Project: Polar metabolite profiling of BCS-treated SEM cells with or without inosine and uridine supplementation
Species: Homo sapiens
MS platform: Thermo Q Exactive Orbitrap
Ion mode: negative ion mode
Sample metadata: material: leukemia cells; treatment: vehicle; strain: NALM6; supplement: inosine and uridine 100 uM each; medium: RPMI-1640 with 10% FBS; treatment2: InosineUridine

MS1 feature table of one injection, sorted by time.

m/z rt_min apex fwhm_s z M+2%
374.044 13.09 5.4e4 15 - -
367.040 13.09 5.1e4 14 - -
319.910 13.09 4.8e4 8 - -
247.010 13.09 3.8e4 12 - -
173.959 13.09 3.7e4 18 - -
440.011 13.11 1.9e5 17 1 -
343.031 13.11 7.1e4 24 - -
520.077 13.11 5.7e4 7 - -
186.005 13.11 4.3e4 8 - -
463.054 13.11 4.0e4 8 - -
127.053 13.11 3.9e4 15 - -
128.037 13.13 1.3e6 95 - -
216.052 13.13 6.9e5 13 - -
159.529 13.13 6.3e5 12 2 -
172.063 13.13 2.0e5 12 - -
641.134 13.13 1.5e5 11 - -
128.529 13.13 1.1e5 11 - -
196.062 13.13 1.1e5 13 - -
467.068 13.13 6.5e4 25 - -
501.016 13.13 6.1e4 11 - -
497.078 13.13 4.2e4 14 - -
240.052 13.15 1.7e6 12 1 -
342.044 13.15 9.0e5 14 1 9
418.030 13.15 7.3e5 12 1 -
663.116 13.15 3.0e5 11 1 -
277.943 13.15 2.7e5 23 - -
373.041 13.15 2.6e5 18 - -
424.036 13.15 2.6e5 12 - -
146.047 13.15 1.9e5 15 - -
479.068 13.15 1.9e5 33 1 -
346.061 13.15 1.8e5 14 1 -
685.100 13.15 1.7e5 9 - -
425.038 13.15 1.7e5 23 - -
537.053 13.15 1.1e5 18 - -
716.037 13.15 1.1e5 9 - -
523.075 13.15 9.8e4 15 - -
461.993 13.15 9.0e4 18 - -
175.019 13.15 7.1e4 32 - -
635.093 13.15 7.0e4 13 - -
423.040 13.15 6.8e4 13 - -
